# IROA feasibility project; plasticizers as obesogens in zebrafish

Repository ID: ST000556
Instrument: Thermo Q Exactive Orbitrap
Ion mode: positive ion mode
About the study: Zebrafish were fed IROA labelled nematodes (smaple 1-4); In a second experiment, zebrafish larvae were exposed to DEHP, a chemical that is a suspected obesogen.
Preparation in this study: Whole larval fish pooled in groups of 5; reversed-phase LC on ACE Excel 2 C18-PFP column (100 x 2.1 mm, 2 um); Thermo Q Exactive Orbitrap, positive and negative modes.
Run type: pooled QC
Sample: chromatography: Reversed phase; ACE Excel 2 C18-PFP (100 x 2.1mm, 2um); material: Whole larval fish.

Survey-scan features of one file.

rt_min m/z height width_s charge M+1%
2.06 144.541 2.5e5 3 - -
2.06 122.081 1.6e5 4 - -
2.06 99.020 1.4e5 3 - -
2.06 184.028 1.4e5 4 1 9
2.07 122.036 6.6e5 4 - -
2.07 207.017 3.0e5 5 1 6
2.07 188.091 1.8e5 4 1 9
2.13 83.022 2.9e5 12 - -
2.14 142.086 1.6e5 3 - -
2.15 132.066 1.4e6 5 - -
2.15 160.096 1.0e6 3 1 9
2.16 90.055 6.0e5 4 - -
2.16 70.013 5.8e5 22 - -
2.16 115.028 1.9e5 6 - -
2.16 115.050 1.9e5 4 - -
2.17 154.047 1.0e6 4 1 6
2.17 114.055 2.7e5 4 - -
2.17 169.033 4.6e5 3 - -
2.18 70.013 6.4e5 3 - -
2.18 216.054 3.1e5 3 - -
2.18 176.065 2.8e5 3 - -
2.19 110.009 2.3e5 10 - -
2.19 219.133 1.9e5 4 - -
2.19 133.099 1.0e6 4 - -
2.19 83.060 1.0e6 6 - -
2.19 263.196 1.5e5 3 - -
2.19 134.105 1.1e6 4 - -
2.19 285.178 1.5e5 3 - -
2.20 168.063 3.3e5 3 - -
2.22 108.513 6.2e5 3 - -
2.22 174.991 2.4e5 3 - -
2.22 129.026 4.7e5 3 - -
2.23 120.020 5.5e5 3 - -
2.23 147.013 2.6e5 2 - -
2.23 117.518 7.8e5 3 - -
2.23 119.034 2.9e5 3 1 11
2.23 105.037 2.6e5 4 - -
2.23 141.015 6.3e5 3 1 7
2.24 102.027 1.5e5 3 - -
2.24 132.143 2.6e5 2 - -
2.25 140.023 6.5e5 3 - -
2.25 261.027 1.8e5 3 1 9
2.26 183.041 2.0e5 2 2 13
2.27 142.038 4.8e5 3 - -
2.27 87.044 7.2e5 4 - -
2.27 204.979 5.1e5 4 1 7
2.27 133.535 2.3e5 3 - -
2.27 293.055 2.2e5 3 1 10
2.27 153.063 1.7e5 4 - -
2.27 143.002 1.4e5 4 - -
2.27 166.018 1.4e5 4 - -
2.27 111.030 1.3e5 4 - -
2.27 176.052 1.1e6 2 2 14
2.27 189.007 9.8e5 4 1 6
2.27 144.541 8.1e5 3 - -
2.27 105.055 7.1e5 3 1 5
2.27 101.523 5.0e5 4 - -
2.27 149.019 4.1e5 3 1 5
2.27 124.028 2.9e5 3 - -
2.27 145.032 2.8e5 3 1 7
2.27 247.049 2.3e5 3 - -
2.27 122.538 2.1e5 4 - -
2.27 184.028 2.0e5 4 1 8
2.27 202.039 1.4e5 4 - -
2.28 207.017 4.7e5 5 1 6
2.28 162.058 2.5e5 3 - -
2.28 113.031 8.4e5 4 - -
2.32 86.060 1.8e5 5 1 6
2.37 83.022 3.3e5 13 - -
2.41 199.082 1.4e5 4 1 8
2.41 144.605 1.1e6 3 1 1
2.41 175.118 3.7e5 3 1 7
2.41 148.976 2.1e5 14 - -
2.41 145.107 1.6e5 3 - -
2.43 120.024 1.5e5 12 - -
2.44 191.054 1.7e5 3 - -
2.44 203.138 1.0e6 2 1 10
2.44 186.113 2.7e5 2 - -
2.45 96.159 8.4e5 2 1 5
2.45 164.147 1.8e5 2 - -
2.45 140.152 1.5e5 2 - -
2.46 81.521 5.3e5 91 - -
2.47 83.060 9.8e5 3 - -
2.47 176.065 3.7e5 5 - -
2.47 70.013 7.0e5 2 - -
2.47 263.196 2.8e5 4 - -
2.47 432.238 2.1e5 3 - -
2.48 75.031 3.0e5 4 - -
2.48 126.990 1.6e5 72 - -
2.48 347.147 1.5e5 4 - -
2.48 139.963 1.8e5 88 - -
2.48 87.093 1.7e5 3 - -
2.48 170.057 1.3e5 4 - -
2.49 216.054 4.0e5 6 - -
2.49 160.103 3.5e5 4 - -
2.49 176.091 1.8e5 4 - -
2.49 285.178 2.5e5 3 - -
2.49 73.028 1.4e5 3 - -
2.49 70.013 6.5e5 1 - -
2.49 137.118 4.9e5 5 - -
